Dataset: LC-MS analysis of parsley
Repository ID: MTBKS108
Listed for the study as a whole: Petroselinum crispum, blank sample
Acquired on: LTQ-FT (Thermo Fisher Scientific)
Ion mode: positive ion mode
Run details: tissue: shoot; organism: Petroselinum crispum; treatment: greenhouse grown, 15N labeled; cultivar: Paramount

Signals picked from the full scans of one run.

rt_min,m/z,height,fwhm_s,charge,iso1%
79.34,637.3794,5.5e4,22,1,34
79.34,331.2843,3.2e4,19,1,20
79.34,475.3265,2.3e4,19,1,26
79.38,183.0859,2.5e4,49,-,-
79.45,1133.6733,2.2e4,17,1,68
80.20,236.1856,3.3e4,8,-,-
80.42,469.3571,7.0e4,18,1,31
80.42,521.3254,2.3e4,22,1,31
80.90,483.3212,2.4e4,22,1,28
80.98,497.3107,9.3e4,20,1,26
80.98,353.2685,7.3e4,20,1,23
81.02,515.3214,3.5e4,20,1,26
81.05,327.2317,4.3e4,24,1,24
81.16,432.2262,3.2e4,23,1,23
81.23,672.4163,3.3e4,21,1,34
81.23,183.0863,2.8e4,105,-,-
81.23,201.1978,2.6e4,23,1,19
81.30,476.2523,1.0e5,19,1,16
81.30,201.1980,2.4e4,19,1,20
81.84,183.0861,2.6e4,35,1,10
81.88,1041.6674,4.5e4,14,1,52
81.88,520.3401,4.2e4,25,1,34
82.00,204.1019,2.4e4,8,-,-
82.04,327.2713,2.5e4,94,-,-
82.11,193.0857,2.9e4,19,-,-
82.14,782.5696,6.4e4,58,-,-
82.14,193.0854,2.9e4,13,-,-
82.18,327.2712,2.4e4,13,-,-
82.18,183.0863,2.4e4,16,-,-
82.21,193.0858,4.0e4,10,1,8
82.25,204.1018,4.2e4,18,1,15
82.28,517.1856,1.1e5,18,1,31
82.28,785.4267,7.9e4,41,1,40
82.28,728.2699,3.0e4,22,1,49
82.28,783.5730,2.8e4,77,1,30
82.41,327.2712,2.4e4,24,-,-
82.44,247.1823,3.1e4,20,1,15
82.48,183.0860,2.3e4,27,1,10
82.91,581.5943,2.2e4,27,-,-
82.94,455.2405,6.2e4,29,1,30
82.97,271.0965,5.2e4,22,1,16
82.97,471.2144,5.0e4,30,1,28
82.97,882.5368,3.1e4,20,1,53
83.00,581.6021,2.8e4,14,-,-
83.07,526.2111,2.7e4,46,-,-
83.07,650.0238,2.6e4,42,-,-
83.07,613.9129,2.1e4,53,-,-
83.10,526.2237,2.2e4,14,-,-
83.14,223.0956,2.3e4,23,-,-
83.17,427.2092,3.3e4,23,1,29
83.17,581.5850,2.6e4,14,-,-
83.17,526.1975,2.3e4,8,-,-
83.17,650.0041,2.2e4,12,-,-
83.20,767.4500,1.1e5,19,1,49
83.20,745.4684,6.8e4,17,1,45
83.20,411.1934,6.7e4,23,1,22
83.20,387.2166,5.4e4,23,1,7
83.20,762.4944,4.5e4,17,1,57
83.20,353.2112,2.4e4,30,-,-
83.23,887.5421,3.7e4,17,1,56
83.23,289.2059,2.7e4,19,1,17
83.23,393.2038,2.6e4,25,1,41
83.27,223.0966,4.8e4,19,1,16
83.27,422.2539,3.5e4,19,-,-
83.30,827.5202,9.9e4,14,1,45
83.36,581.6129,2.5e4,16,-,-
83.36,183.0862,2.4e4,30,-,-
83.36,526.2223,2.2e4,20,-,-
83.39,650.0370,2.3e4,24,-,-
83.43,909.5735,7.9e4,16,1,44
83.46,454.2929,2.8e4,22,1,35
83.50,535.1964,4.4e4,17,1,33
83.50,552.2230,3.3e4,19,1,32
83.50,183.0864,2.3e4,9,-,-
83.60,183.0859,2.4e4,32,-,-
83.81,471.2143,2.8e4,28,1,29
83.85,433.2583,9.2e4,28,1,26
83.99,213.1485,2.5e4,11,1,12
84.03,183.0862,2.4e4,45,1,8
84.32,357.2424,2.7e4,19,1,31
84.32,183.0863,2.2e4,22,-,-
84.61,544.2179,4.4e4,24,1,28
84.64,679.4053,3.2e4,19,1,37
84.64,517.3525,2.8e4,21,1,37
84.71,341.2111,2.2e4,13,1,20
84.82,183.0862,2.7e4,105,-,-
85.44,814.5316,2.2e4,29,1,44
85.81,481.3055,4.0e4,37,1,29
85.88,207.1015,3.0e4,11,-,-
86.02,207.1015,4.3e4,11,1,14
86.13,183.0863,2.1e4,31,-,-
86.16,534.3635,7.1e4,22,1,26
86.23,250.2012,2.9e4,14,1,8
86.39,601.2071,2.2e4,18,1,36
86.39,700.4268,2.1e4,18,1,43
86.43,618.2333,4.8e4,18,1,34
86.43,233.0444,3.8e4,22,1,9
86.43,318.1335,3.8e4,22,1,16
86.70,523.2800,3.4e4,47,1,24
86.84,497.3265,4.3e4,33,1,30
86.87,496.3400,3.9e4,29,1,36
86.91,183.0864,2.5e4,53,-,-
86.94,993.6671,6.4e4,22,1,48
87.11,203.0336,4.1e4,6,-,-
87.11,622.3468,3.5e4,20,1,24
87.15,271.0921,2.3e4,12,-,-
87.18,581.5935,2.1e4,24,-,-
87.28,581.6284,2.3e4,30,-,-
87.31,695.2038,2.7e4,15,2,75
87.31,183.0860,2.3e4,32,-,-
87.31,560.1591,2.3e4,19,-,-
87.34,541.1856,6.1e4,21,1,36
87.34,581.6167,2.3e4,28,-,-
87.34,650.0416,2.2e4,20,-,-
87.38,568.1446,2.5e4,15,2,59
87.47,203.0340,9.8e4,14,1,12
87.47,526.2322,2.1e4,10,-,-
87.54,203.0339,6.9e4,13,-,-
87.57,284.2009,4.0e4,18,1,23
87.61,581.6068,2.2e4,22,-,-
87.71,523.3525,5.3e4,28,1,24
87.75,578.3208,8.1e4,21,1,18
87.85,547.3164,2.5e4,22,1,28
88.12,183.0864,2.2e4,46,1,7
88.34,357.2424,7.2e4,22,1,22
88.41,436.2331,3.3e4,20,1,27
88.66,183.0864,2.1e4,70,-,-
89.07,490.2682,9.8e4,22,1,16
89.25,658.4163,3.9e4,22,1,37
89.36,548.3105,2.8e4,22,1,16
89.58,524.3561,2.3e4,42,1,10
89.72,523.3526,8.9e4,44,-,-
89.90,446.2421,5.1e4,22,1,18
90.09,504.2843,3.0e4,22,1,14
90.31,327.2714,2.6e4,184,-,-
90.31,510.3639,2.4e4,22,1,33
90.64,235.1693,2.8e4,11,-,-
90.78,235.1693,5.1e4,17,1,17
90.82,373.1776,4.5e4,24,1,23
90.86,357.2036,3.1e4,26,1,19
91.07,691.4060,2.3e4,20,1,44
91.41,742.4745,2.5e4,18,1,45
91.61,601.4257,2.7e4,21,1,43
91.61,583.4150,2.1e4,21,1,44
91.64,618.4282,7.2e4,23,1,40
91.83,853.4951,3.5e4,50,1,46
92.43,684.4323,6.7e4,20,1,36
92.73,327.2714,2.5e4,141,-,-
92.80,522.2491,2.5e4,18,1,33
93.39,751.3860,3.3e4,24,1,47
93.76,398.1964,3.6e4,22,1,26
94.02,327.2715,2.4e4,73,-,-
94.06,635.4314,2.7e4,55,-,-
94.13,730.4748,2.4e4,29,-,-
94.17,617.4206,2.3e4,55,-,-
94.28,618.4287,5.8e4,33,1,39
94.38,279.1592,3.4e4,15,-,-
94.42,468.2384,3.2e4,24,1,27
94.49,351.1592,2.9e4,22,1,22
94.64,421.2012,4.7e4,28,1,25
94.82,343.1906,2.3e4,22,1,21
95.09,716.4591,2.9e4,44,1,42
95.09,494.1817,2.3e4,18,1,25
95.16,698.4258,4.5e4,44,1,42
95.20,703.4038,1.0e5,47,1,34
95.27,501.3580,1.1e5,31,1,27
95.27,719.3778,1.0e5,51,1,41
95.78,693.4217,8.8e4,22,1,37
95.78,715.4037,2.4e4,22,1,40
95.78,675.4113,2.3e4,22,1,40
95.81,731.3777,3.1e4,24,1,44
95.85,531.3684,3.0e4,22,1,42
95.89,353.2112,9.5e4,21,1,22
95.89,409.1777,5.4e4,26,1,21
95.92,763.4188,3.9e4,19,1,52
95.92,618.4292,3.2e4,28,-,-
95.92,287.0915,2.3e4,43,1,25
96.72,699.4518,3.6e4,36,-,-
97.13,754.4747,5.4e4,38,1,39
97.21,826.4847,2.4e4,22,1,35
97.50,327.2716,2.4e4,231,-,-
97.54,782.4581,1.1e5,20,1,35
97.54,473.3629,4.0e4,22,1,33
97.69,864.5272,6.3e4,20,1,48
97.91,759.3615,3.1e4,22,1,33
97.91,721.4054,2.9e4,22,1,36
98.24,677.3792,5.2e4,22,1,28
98.28,715.3349,4.5e4,20,1,28
98.31,796.5222,4.7e4,24,1,49
98.45,409.2740,3.3e4,28,1,32
98.60,671.3088,5.2e4,19,1,23
98.60,650.3599,3.3e4,23,1,24
98.63,633.3531,5.4e4,23,1,23
98.80,489.2278,4.2e4,21,1,27
98.80,527.1840,2.8e4,21,1,29
98.95,589.3264,6.2e4,21,1,19
98.98,627.2826,6.9e4,21,1,17
98.98,611.3084,3.8e4,21,1,19
99.09,617.4210,1.0e5,40,1,35
99.15,616.4151,2.6e4,16,-,-
99.29,576.3424,5.3e4,24,1,25
99.29,365.1993,4.6e4,24,1,21
99.29,590.3584,2.6e4,20,1,15
99.32,794.5067,5.7e4,22,1,42
99.32,820.5589,3.0e4,24,-,-
99.39,526.2127,2.4e4,26,-,-
99.39,581.6025,2.2e4,14,-,-
99.39,650.0234,2.2e4,14,-,-
99.42,903.5283,2.3e4,24,1,49
99.45,321.1728,3.3e4,9,-,-
99.45,634.4195,2.8e4,41,1,25
99.55,502.2773,2.2e4,10,-,-
99.58,633.4163,6.2e4,44,-,-
99.58,581.3999,4.4e4,53,1,39
99.61,483.2633,3.0e4,22,1,23
99.65,519.2950,4.6e4,22,-,-
99.68,321.1731,9.2e4,20,1,13
99.68,546.3319,4.4e4,22,1,21
99.68,524.2539,2.4e4,24,-,-
99.98,488.2896,1.0e5,20,1,16
99.98,277.1467,8.5e4,20,1,12
99.98,367.1970,6.2e4,20,1,12
99.98,712.4648,3.9e4,22,1,42
100.01,323.1706,2.4e4,8,-,-
100.05,502.3056,5.3e4,20,1,18
100.09,475.2725,9.7e4,22,-,-
100.09,566.3123,8.7e4,16,1,38
100.12,581.6159,2.8e4,20,-,-
100.15,431.2486,9.3e4,16,1,7
100.15,583.4154,3.6e4,20,1,47
100.15,815.4360,2.7e4,16,1,46
100.18,444.2632,4.9e4,14,1,19
100.18,600.4190,4.4e4,12,1,43
100.18,650.0388,2.7e4,18,-,-
100.21,458.2789,4.1e4,12,-,-
100.25,581.5710,2.7e4,14,-,-
100.25,606.3526,2.4e4,16,-,-
100.28,581.5975,3.3e4,22,-,-
100.28,526.2102,3.1e4,31,-,-
100.28,613.9079,2.6e4,27,-,-
100.28,756.5551,2.3e4,45,-,-
100.28,421.2012,2.2e4,12,-,-
100.31,650.0199,2.8e4,29,-,-
100.31,420.1936,2.2e4,21,-,-
100.35,1016.6075,4.7e4,13,1,66
100.39,726.5079,2.3e4,80,-,-
100.42,938.5648,1.0e5,43,-,-
100.42,651.1571,6.6e4,83,1,33
100.42,562.3272,3.8e4,13,1,16
100.42,534.3434,2.2e4,67,1,41
100.46,619.4316,3.6e4,15,1,29
100.49,526.2160,2.7e4,11,-,-
100.49,720.5064,2.5e4,27,1,53
100.49,491.3162,2.2e4,21,1,41
100.53,993.5101,3.0e4,11,-,-
100.53,650.0320,2.5e4,74,-,-
100.53,339.1593,2.5e4,11,-,-
100.53,613.9175,2.2e4,15,-,-
100.56,866.5492,4.8e4,23,1,48
100.60,747.4095,7.2e4,21,1,37
100.60,731.4358,5.5e4,23,1,40
100.60,673.4325,4.6e4,19,1,48
100.60,581.6369,2.4e4,15,-,-
100.60,617.4117,2.3e4,40,-,-
100.63,691.4429,7.3e4,19,1,37
100.63,529.3896,3.1e4,19,1,45
100.63,526.2496,2.8e4,13,-,-
100.67,600.4189,5.1e4,19,1,44
100.67,818.5434,3.8e4,15,1,57
100.67,1381.3153,2.1e4,25,-,-
100.70,650.0540,2.8e4,23,-,-
100.74,949.4830,5.9e4,15,1,52
100.74,552.3328,4.8e4,12,1,40
100.74,526.2286,3.3e4,29,-,-
100.81,391.2846,1.0e5,28,1,23
100.81,613.9410,2.5e4,27,-,-
100.81,480.4776,2.3e4,23,-,-
100.84,421.2014,3.8e4,14,1,22
100.84,581.6283,3.2e4,25,-,-
100.84,526.2365,3.0e4,23,-,-
100.91,721.4534,3.3e4,16,1,47
100.94,867.5002,4.7e4,10,1,55
100.94,581.6201,3.5e4,46,-,-
100.97,889.4837,4.6e4,12,1,39
100.97,650.0454,3.1e4,18,-,-
100.97,518.3485,2.4e4,79,-,-
100.97,599.2808,2.1e4,12,1,33
101.04,580.3279,5.8e4,11,1,33
101.04,613.9214,2.7e4,21,-,-
101.07,617.4214,1.0e5,13,-,-
101.07,601.4277,2.7e4,11,1,54
101.07,716.4383,2.4e4,86,-,-
101.10,599.4108,5.0e4,21,-,-
101.10,526.2191,3.7e4,17,-,-
101.10,840.4356,2.3e4,18,-,-
101.13,480.4583,2.6e4,11,-,-
101.13,736.6916,2.5e4,13,-,-
101.13,1381.2690,2.3e4,11,-,-
101.16,845.4570,1.1e5,11,1,41
101.16,823.4752,9.3e4,15,1,47
101.16,841.4379,2.7e4,15,1,31
101.16,854.5166,2.5e4,15,1,49
101.19,280.2638,3.5e4,13,-,-
101.26,581.6221,2.4e4,11,-,-
101.32,581.5970,3.5e4,17,-,-
101.32,613.9074,2.7e4,18,-,-
101.32,552.5150,2.2e4,11,-,-
101.32,480.4500,2.2e4,13,-,-
101.38,810.4901,6.1e4,13,1,49
101.38,581.6033,5.2e4,38,-,-
101.38,205.1953,4.6e4,18,-,-
101.38,613.9155,4.0e4,23,-,-
101.38,480.4613,3.8e4,19,-,-
101.38,552.5258,3.1e4,42,-,-
101.38,736.7013,3.0e4,11,-,-
101.38,880.5333,2.8e4,11,-,-
101.38,617.3582,2.7e4,11,1,26
101.38,442.0253,2.5e4,19,-,-
101.38,634.3935,2.4e4,15,2,89
101.38,838.4857,2.4e4,6,-,-
101.38,409.2819,2.1e4,9,-,-
101.41,689.3977,5.8e4,13,1,37
101.41,863.5173,3.2e4,11,1,50
101.41,205.1944,2.5e4,14,-,-
101.41,824.5063,2.4e4,11,-,-
101.44,375.2687,5.8e4,11,1,30
101.44,581.6125,3.5e4,32,-,-
101.44,690.6639,2.2e4,20,-,-
101.47,617.4219,5.1e4,23,-,-
101.47,581.6285,3.3e4,9,-,-
101.47,526.2376,3.0e4,7,-,-
101.47,650.0555,2.9e4,9,-,-
101.53,405.2067,3.8e4,12,1,27
101.55,583.4376,4.2e4,10,1,36
101.55,581.5918,4.0e4,17,-,-
101.55,650.0122,3.7e4,14,-,-
101.55,690.6343,2.7e4,5,-,-
101.55,736.6764,2.3e4,8,-,-
101.58,745.4912,7.8e4,10,1,40
101.58,612.3807,3.0e4,16,2,57
101.58,601.4277,2.6e4,20,1,60
101.58,794.4594,2.6e4,11,1,57
101.58,752.4852,2.3e4,12,1,51
101.58,850.0226,2.3e4,22,-,-
101.61,336.3266,9.4e4,14,1,19
101.61,550.3177,5.4e4,17,1,37
101.61,780.4810,5.4e4,12,1,38
101.61,819.4922,5.0e4,14,1,51
101.61,1381.2195,2.8e4,14,-,-
101.61,480.4457,2.6e4,12,-,-
101.64,836.5075,5.2e4,12,1,54
101.64,573.3321,4.4e4,11,1,28
101.64,526.2018,3.9e4,10,-,-
101.64,805.4758,3.5e4,14,1,47
101.64,690.6514,3.3e4,48,-,-
101.64,1381.2601,3.3e4,23,-,-
101.64,822.4912,3.0e4,14,1,46
101.67,736.6902,2.8e4,22,-,-
101.70,937.8671,3.7e4,19,1,68
101.70,267.2110,2.6e4,14,-,-
101.70,262.2167,2.2e4,12,-,-
101.73,393.2795,8.9e4,10,1,33
101.73,581.6338,3.8e4,6,-,-
101.73,653.5740,3.8e4,22,1,52
101.73,650.0599,3.5e4,7,-,-
101.73,526.2424,3.5e4,15,-,-
101.73,705.5658,3.5e4,12,1,43
101.75,702.2163,8.9e4,21,1,39
101.75,526.2317,4.4e4,11,-,-
101.75,628.1970,2.6e4,12,1,60
101.75,1286.1755,2.5e4,17,1,111
101.75,1250.1553,2.5e4,13,1,85
101.78,581.6247,4.7e4,9,-,-
101.78,203.1797,4.4e4,13,-,-
101.78,690.6710,3.5e4,11,-,-
101.78,480.4738,3.1e4,12,-,-
101.83,792.4807,8.6e4,10,1,44
101.83,711.4340,8.4e4,13,1,25
101.83,775.4656,7.5e4,10,1,36
101.83,778.4652,5.8e4,10,1,48
101.83,1381.2725,4.0e4,25,-,-
101.83,141.6878,3.7e4,8,-,-
101.83,552.5411,2.8e4,15,-,-
101.83,619.3560,2.4e4,12,-,-
101.83,712.1595,2.1e4,10,-,-
101.86,581.6111,6.0e4,17,-,-
101.86,761.4501,5.6e4,10,-,-
101.86,650.0347,5.5e4,12,-,-
101.86,526.2188,5.3e4,15,-,-
101.86,750.4336,5.0e4,12,1,36
101.86,529.3056,4.9e4,12,1,26
101.86,690.6578,3.9e4,10,-,-
101.86,480.4630,3.7e4,10,-,-
101.86,552.5305,3.4e4,15,-,-
101.86,1105.0292,3.4e4,25,-,-
101.86,442.0272,2.9e4,15,-,-
101.86,712.4123,2.8e4,13,-,-
101.86,850.0353,2.7e4,10,-,-
101.86,749.4485,2.5e4,9,-,-
101.86,789.3223,2.4e4,12,-,-
